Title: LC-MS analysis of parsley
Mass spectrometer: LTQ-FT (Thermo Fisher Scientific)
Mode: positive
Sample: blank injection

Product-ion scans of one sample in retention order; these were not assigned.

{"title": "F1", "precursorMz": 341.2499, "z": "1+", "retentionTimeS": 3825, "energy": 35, "peak_mz": [307.1911,325.3091], "I": [37,1000]}

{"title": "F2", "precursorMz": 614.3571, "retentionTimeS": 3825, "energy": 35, "peak_mz": [281.2340,287.2527,379.3802,393.1550,415.4938,470.2896,474.8160,507.0968,525.4836,527.6930,551.8254,568.0173,568.9634,584.1242,595.5163,596.2648,597.4523,598.8470], "I": [91,238,133,87,88,157,133,202,116,116,342,346,83,90,540,1000,492,336]}

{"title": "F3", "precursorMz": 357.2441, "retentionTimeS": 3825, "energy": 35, "peak_mz": [245.2247,263.3268,285.2870,316.0563,321.2729,339.3293], "I": [45,20,20,34,79,1000]}

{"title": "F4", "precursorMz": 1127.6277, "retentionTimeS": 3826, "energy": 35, "peak_mz": [825.6151,926.0310,995.4033,998.8494,1021.4155,1027.9373,1068.9031,1085.4977,1118.4814], "I": [855,288,408,207,240,1000,588,250,732]}

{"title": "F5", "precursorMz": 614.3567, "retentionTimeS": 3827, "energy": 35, "peak_mz": [214.0247,307.3844,339.3140,363.3466,481.4796,500.4016,530.0123,533.3160,567.4432,570.5754,573.6032,577.4946,585.8647,593.9154,594.9523,595.7578,596.4780,597.4902], "I": [186,393,176,181,141,367,145,164,174,236,149,300,332,578,147,942,1000,590]}

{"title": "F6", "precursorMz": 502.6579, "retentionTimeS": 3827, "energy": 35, "peak_mz": [263.3236,295.3217,367.4040,371.0622,377.2098,402.4123,456.3797,457.2950,458.6994,467.3492,474.0058,474.7071,475.7096,481.9903,484.3073,485.2827,485.9063,495.4391], "I": [138,134,116,114,115,141,150,117,97,124,123,119,203,136,632,1000,139,243]}

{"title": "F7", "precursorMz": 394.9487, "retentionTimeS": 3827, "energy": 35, "peak_mz": [255.1660,295.1197,319.1233,320.2871,335.1843,337.1888,349.2166,359.3172,376.3254,377.3514,386.1129], "I": [33,22,38,22,43,26,49,21,177,1000,36]}

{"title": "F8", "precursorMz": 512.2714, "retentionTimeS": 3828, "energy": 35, "peak_mz": [285.0794,287.2518,324.0719,335.2021,386.4667,396.3644,418.0577,442.2552,453.2700,456.1415,467.6663,473.9233,476.2135,483.5682,492.2721,494.1505,499.1713,509.1974], "I": [78,120,172,142,127,106,80,93,141,190,151,155,177,94,147,1000,186,80]}

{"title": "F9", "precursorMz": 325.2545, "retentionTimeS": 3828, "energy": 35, "peak_mz": [95.1106,169.1913,183.1757,212.1682,213.0258,247.2369,268.2686,269.2080,307.2927], "I": [23,26,20,20,24,69,352,1000,336]}

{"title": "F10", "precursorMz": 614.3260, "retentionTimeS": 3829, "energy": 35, "peak_mz": [233.0993,237.0433,253.0701,265.1853,295.1329,308.8749,512.5502,514.6521,524.2879,532.8669,568.2216,569.9667,577.9727,583.5669,593.9435,596.0740,597.2283,604.8228], "I": [119,64,78,79,61,108,68,109,57,153,239,88,76,140,140,1000,502,70]}

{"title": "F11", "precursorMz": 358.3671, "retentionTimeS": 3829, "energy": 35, "peak_mz": [101.9371,106.0362,214.1794,264.1664,275.1547,283.2412,286.3270,295.3664,297.8006,298.7565,301.2892,312.3486,313.2319,317.3003,322.3123,329.3901,330.2956,339.8152], "I": [63,186,24,25,164,25,59,36,37,88,28,254,40,57,154,48,57,1000]}

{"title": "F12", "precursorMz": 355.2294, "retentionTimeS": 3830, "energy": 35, "peak_mz": [243.2438,261.2050,267.0572,308.9024,313.2324,313.9169,319.3239,337.3099], "I": [43,44,57,23,26,167,56,1000]}

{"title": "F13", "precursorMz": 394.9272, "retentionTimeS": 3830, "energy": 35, "peak_mz": [269.2543,283.1047,300.1082,308.8941,320.9828,335.3098,339.4211,351.2504,353.1930,353.9559,358.2441,359.3514,364.3372,366.8209,375.7277,377.3229], "I": [22,25,32,25,25,30,21,27,53,20,31,55,23,27,56,1000]}

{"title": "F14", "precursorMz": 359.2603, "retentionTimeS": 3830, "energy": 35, "peak_mz": [102.0126,106.0621,312.3361,315.3777,317.8948,323.3900,331.0901,340.4168,341.3307], "I": [21,29,38,22,22,57,21,1000,699]}

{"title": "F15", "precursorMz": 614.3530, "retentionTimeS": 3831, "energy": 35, "peak_mz": [315.9229,357.0720,417.3808,446.2766,493.6772,497.3036,509.2440,542.1245,568.0983,577.7626,582.1937,585.0573,585.7618,592.0958,595.5395,596.3282,597.2685,606.2444], "I": [149,100,104,171,119,114,118,190,265,338,164,258,148,120,652,1000,197,100]}

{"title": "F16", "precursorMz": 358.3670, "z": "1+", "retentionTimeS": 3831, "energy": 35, "peak_mz": [106.1204,316.8526,340.3885], "I": [25,23,1000]}

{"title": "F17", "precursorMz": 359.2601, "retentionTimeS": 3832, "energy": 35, "peak_mz": [101.9790,106.0868,251.2817,271.0990,286.3367,298.3266,299.3580,313.3188,318.1655,323.3012,341.3496,342.0746], "I": [21,71,42,29,42,25,21,43,23,88,1000,24]}

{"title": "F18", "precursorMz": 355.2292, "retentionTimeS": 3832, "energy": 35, "peak_mz": [243.1927,267.0842,313.7911,319.3321,326.3802,336.3416,337.2706], "I": [28,24,207,55,894,113,1000]}

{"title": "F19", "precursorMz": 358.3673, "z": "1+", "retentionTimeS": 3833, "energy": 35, "peak_mz": [102.0137,106.0283,255.1846,274.0753,274.9463,295.1758,296.3702,298.3614,312.3060,313.0818,316.7064,322.1814,323.3631,329.3057,330.3360,334.3746,338.8666,339.6823], "I": [65,302,48,89,278,51,554,184,344,83,382,246,39,49,52,54,54,1000]}

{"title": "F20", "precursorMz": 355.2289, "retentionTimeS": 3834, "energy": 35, "peak_mz": [243.2680,261.2126,267.1072,313.0963,313.9274,319.0952,326.3775,327.3846,331.2352,331.9341,336.8009,337.4098], "I": [36,32,35,40,133,41,1000,233,30,22,345,770]}

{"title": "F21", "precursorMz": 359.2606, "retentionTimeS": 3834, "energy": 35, "peak_mz": [105.9841,323.2629,340.4168,341.3537], "I": [52,61,1000,685]}

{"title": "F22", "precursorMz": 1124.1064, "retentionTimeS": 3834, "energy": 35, "peak_mz": [556.3087,679.3407,878.1967,879.3918,880.1492,935.3859,991.1289,992.2593,1013.9370,1057.3997,1087.4375,1095.1334,1105.6067], "I": [259,581,78,69,1000,159,270,104,202,186,161,522,250]}

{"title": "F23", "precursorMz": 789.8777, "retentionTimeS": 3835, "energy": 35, "peak_mz": [273.7615,306.9711,392.7419,481.2902,499.3484,552.2807,658.0173,709.4637,712.5157,733.6517,750.1477,753.0547,753.9645,763.4483,770.0478,771.4179,772.4001,780.5521], "I": [456,436,199,186,269,350,267,186,424,577,205,301,212,212,368,1000,785,923]}

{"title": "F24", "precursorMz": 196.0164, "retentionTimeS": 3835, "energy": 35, "peak_mz": [81.0713,111.0726,118.9656,121.0149,125.0671,135.0853,137.0695,138.0716,139.1544,149.1379,153.0749,154.9277,161.0814,166.9527,173.1079,177.1474,178.1277,184.1778], "I": [23,44,24,31,23,73,98,979,128,29,41,1000,33,48,33,333,151,147]}

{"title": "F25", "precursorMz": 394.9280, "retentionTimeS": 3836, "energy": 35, "peak_mz": [269.3252,335.2919,336.3000,339.1872,349.0428,351.3229,353.8679,376.3917,377.3921], "I": [29,24,25,33,50,32,28,213,1000]}

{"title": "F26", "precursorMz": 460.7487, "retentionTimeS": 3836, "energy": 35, "peak_mz": [301.2599,331.1223,396.9937,401.3971,403.3880,411.3429,414.1941,414.9368,415.6689,417.0473,418.6658,419.7037,423.3020,424.7285,425.4389,434.6886,442.2473,443.3353], "I": [70,83,120,74,65,165,230,65,119,116,84,327,75,173,144,111,1000,785]}

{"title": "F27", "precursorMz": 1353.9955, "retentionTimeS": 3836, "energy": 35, "peak_mz": [1113.6494,1123.3541,1270.4530,1295.1536,1335.5142], "I": [205,297,663,730,1000]}

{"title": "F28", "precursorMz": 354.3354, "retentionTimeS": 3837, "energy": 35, "peak_mz": [313.3291,326.4041,336.3084,337.3409], "I": [34,1000,204,52]}

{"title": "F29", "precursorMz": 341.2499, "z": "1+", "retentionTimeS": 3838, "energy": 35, "peak_mz": [121.0007,135.1425,149.0893,245.2842,299.2045,305.3453,323.2352], "I": [24,36,22,20,24,36,1000]}

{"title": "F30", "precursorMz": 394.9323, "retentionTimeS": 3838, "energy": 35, "peak_mz": [173.1785,213.2595,223.1469,295.2222,325.3760,337.2554,349.2799,354.0761,358.3100,359.2299,376.3445,377.2725], "I": [33,26,22,22,50,22,40,24,44,41,252,1000]}

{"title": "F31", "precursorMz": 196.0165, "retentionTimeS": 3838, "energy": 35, "peak_mz": [81.0675,88.8786,95.0689,110.0747,133.0824,135.0484,137.0854,138.0084,139.0603,149.0865,151.0407,151.8527,153.0880,154.9410,167.9978,173.0329,177.1591,178.1713], "I": [40,33,39,59,35,126,140,801,120,46,35,69,38,1000,68,32,322,216]}

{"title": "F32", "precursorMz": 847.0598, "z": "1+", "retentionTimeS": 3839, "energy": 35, "peak_mz": [311.2781,428.2421,429.2255,557.1450,679.0975,705.7568,764.9880,767.5665,775.2946,801.2265,803.6127,805.1242,810.4476,811.1243,828.2493,829.1478,829.8705,838.7167], "I": [139,136,139,86,307,124,93,83,112,135,392,132,108,98,286,1000,110,212]}

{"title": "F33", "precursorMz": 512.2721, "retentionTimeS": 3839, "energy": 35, "peak_mz": [260.0986,266.9175,287.2256,316.9880,323.0949,342.6849,367.4136,382.1190,423.6813,424.3284,428.0505,459.6880,470.6591,474.5471,475.2022,493.6521,495.7805,503.6946], "I": [128,240,412,246,101,148,120,123,192,251,135,186,162,214,170,1000,240,232]}

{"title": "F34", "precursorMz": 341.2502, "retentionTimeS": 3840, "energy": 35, "peak_mz": [109.1475,121.1057,135.0881,146.9806,175.1201,247.2500,305.3376,323.2740], "I": [23,35,33,21,20,38,23,1000]}

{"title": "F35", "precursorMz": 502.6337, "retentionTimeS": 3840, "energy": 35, "peak_mz": [176.1537,263.1306,267.1021,285.1852,296.1255,308.2404,360.9061,375.2118,379.2805,393.2354,409.4717,415.2896,453.9888,456.2711,460.8086,466.3824,484.4147,485.1700], "I": [66,86,85,72,66,52,114,80,133,47,93,53,65,128,145,78,441,1000]}

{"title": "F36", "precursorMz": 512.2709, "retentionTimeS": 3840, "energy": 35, "peak_mz": [202.1210,285.2491,309.1809,323.0833,354.8981,385.8664,445.3600,451.5468,452.5406,456.9543,464.2191,470.8148,476.3650,485.3587,491.8199,494.1464,495.1979,499.2161], "I": [51,60,54,60,64,60,54,89,58,58,58,74,147,58,78,1000,254,61]}

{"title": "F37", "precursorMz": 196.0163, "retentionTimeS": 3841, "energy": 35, "peak_mz": [111.0492,121.0935,123.9312,135.1015,136.0572,137.0450,138.0470,139.0755,149.0270,150.0115,151.1315,151.9586,154.8449,168.0173,172.9402,177.1056,178.1533,184.1939], "I": [41,32,58,153,132,182,816,120,36,37,84,72,1000,52,40,315,228,183]}

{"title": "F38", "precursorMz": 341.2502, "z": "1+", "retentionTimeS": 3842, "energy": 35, "peak_mz": [109.0690,121.1189,135.0917,147.0556,149.1240,247.3091,305.2969,312.3494,323.2918], "I": [23,34,42,24,23,49,40,29,1000]}

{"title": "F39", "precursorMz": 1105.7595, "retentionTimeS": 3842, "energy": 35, "peak_mz": [665.3416,754.9681,866.7228,1022.3884,1032.0879,1074.1843,1077.6171,1087.4846,1094.9216], "I": [130,621,689,203,667,1000,130,853,143]}

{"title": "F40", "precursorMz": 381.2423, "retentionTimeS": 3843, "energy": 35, "peak_mz": [179.0695,195.1828,209.2056,227.1763,269.1568,307.3151,309.3598,323.3841,339.9352,345.1762,363.3022,376.4093], "I": [21,22,23,22,20,28,23,35,95,38,1000,21]}

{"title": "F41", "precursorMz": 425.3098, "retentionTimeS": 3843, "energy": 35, "peak_mz": [148.9476,271.0074,283.1720,291.2704,311.3468,331.2687,337.1091,365.2058,379.3481,380.4275,382.7036,384.1587,389.0855,396.4825,397.3719,406.5007,407.3760,408.2036], "I": [82,98,64,66,65,64,64,120,137,99,81,84,235,67,84,485,1000,119]}

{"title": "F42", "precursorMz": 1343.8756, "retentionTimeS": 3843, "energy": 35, "peak_mz": [1193.2271,1208.7119,1313.8948,1337.8440], "I": [1000,494,283,875]}

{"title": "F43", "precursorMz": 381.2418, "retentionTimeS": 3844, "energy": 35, "peak_mz": [146.9721,159.0508,209.0813,273.0569,293.3624,307.2859,321.2841,323.0468,335.2059,338.6805,340.0476,345.1650,349.2107,351.1944,352.7445,362.6789,363.3150,364.2567], "I": [30,26,38,24,69,24,25,39,32,26,77,44,39,29,25,357,1000,24]}

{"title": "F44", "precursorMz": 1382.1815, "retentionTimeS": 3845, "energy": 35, "peak_mz": [1199.7258,1327.7253,1363.4651], "I": [287,1000,196]}

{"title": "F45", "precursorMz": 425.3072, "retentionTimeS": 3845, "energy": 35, "peak_mz": [209.0055,243.1514,266.9887,281.2956,283.1373,287.3259,309.2796,323.1641,331.1570,343.3399,363.1064,365.3132,367.2933,382.2546,383.8969,396.4294,406.3259,407.3092], "I": [75,58,45,79,54,42,72,80,99,55,43,165,107,44,88,60,228,1000]}

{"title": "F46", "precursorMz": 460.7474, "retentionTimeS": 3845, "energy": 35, "peak_mz": [166.8896,310.8849,312.3667,344.0959,360.4070,397.3319,398.7909,401.0545,402.6523,414.1711,415.4134,417.0780,419.1653,430.4790,432.7384,437.5316,442.1776,443.2297], "I": [67,73,93,89,80,100,135,114,67,287,126,116,312,132,74,174,1000,438]}

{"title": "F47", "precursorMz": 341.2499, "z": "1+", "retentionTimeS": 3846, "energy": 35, "peak_mz": [307.3564,325.3254], "I": [36,1000]}

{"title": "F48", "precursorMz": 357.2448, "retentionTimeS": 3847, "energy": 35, "peak_mz": [321.3024,328.3810,338.3524,339.2711], "I": [98,23,282,1000]}

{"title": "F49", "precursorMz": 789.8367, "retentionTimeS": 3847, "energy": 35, "peak_mz": [357.2751,374.9427,443.2213,507.1218,551.2623,563.8446,619.4435,685.7431,721.4606,722.1524,731.2022,732.4904,742.9662,744.7209,753.7462,762.4517,771.3649,772.5908], "I": [239,114,217,122,163,130,171,119,229,213,117,214,180,171,321,229,356,1000]}

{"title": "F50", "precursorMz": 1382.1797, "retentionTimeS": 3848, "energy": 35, "peak_mz": [1153.5920,1211.9637,1241.4767,1324.7679,1336.3252,1337.3989,1354.6875,1364.2753], "I": [607,417,1000,314,521,299,856,108]}

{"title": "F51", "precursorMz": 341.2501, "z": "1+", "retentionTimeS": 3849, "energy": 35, "peak_mz": [307.2416,325.3225], "I": [39,1000]}

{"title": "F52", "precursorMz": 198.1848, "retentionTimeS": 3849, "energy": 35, "peak_mz": [69.0519,71.9651,78.9897,80.9749,82.9926,86.0792,93.0000,95.0193,97.0590,100.0621,107.0032,111.1212,114.0463,121.0871,128.1560,156.9812,163.1248,180.0827], "I": [390,169,190,366,792,173,364,341,1000,340,507,354,241,516,223,232,178,310]}

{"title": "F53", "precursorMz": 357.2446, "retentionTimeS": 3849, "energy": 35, "peak_mz": [245.2754,263.2608,296.3439,315.6964,321.2944,328.3244,339.3374,340.4034], "I": [34,20,23,35,107,40,1000,56]}

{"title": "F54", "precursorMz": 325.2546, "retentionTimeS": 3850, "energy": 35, "peak_mz": [109.0602,183.1313,210.9682,212.0990,213.0850,247.2881,267.0351,268.2789,269.2041,279.2794,307.3335], "I": [21,21,21,26,34,52,24,338,1000,23,194]}

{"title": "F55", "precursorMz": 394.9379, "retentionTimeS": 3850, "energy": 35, "peak_mz": [185.1293,303.3732,307.3379,321.0725,335.3344,337.3134,339.1941,348.2214,350.8018,352.1303,353.3450,358.1906,376.2636,377.3327,382.0522], "I": [23,25,22,24,35,26,33,29,37,27,35,33,222,1000,22]}

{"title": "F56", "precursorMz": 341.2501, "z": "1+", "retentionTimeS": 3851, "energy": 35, "peak_mz": [307.2315,314.3814,325.3290], "I": [45,215,1000]}

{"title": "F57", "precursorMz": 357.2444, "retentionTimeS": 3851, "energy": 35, "peak_mz": [245.2631,311.2394,315.7809,321.3563,339.3160,340.3078], "I": [27,25,41,84,1000,52]}

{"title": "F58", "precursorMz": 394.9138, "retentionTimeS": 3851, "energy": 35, "peak_mz": [148.9987,212.9709,245.1707,269.2910,283.2012,306.9980,335.2792,349.1700,351.0754,353.2382,359.1162,366.3744,376.3933,377.3867], "I": [22,24,37,43,23,25,47,28,32,29,34,27,245,1000]}

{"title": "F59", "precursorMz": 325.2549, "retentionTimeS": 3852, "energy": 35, "peak_mz": [109.0561,169.1324,183.1160,213.1689,247.3071,268.2965,269.2240,279.2682,281.2674,283.1544,307.2206], "I": [26,26,32,34,63,337,1000,25,21,24,251]}

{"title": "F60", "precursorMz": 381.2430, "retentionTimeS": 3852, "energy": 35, "peak_mz": [265.2102,293.2613,311.2594,321.3646,323.3538,335.2590,336.9340,339.9150,345.2206,362.3110,363.2971], "I": [22,55,29,54,29,27,20,62,23,153,1000]}
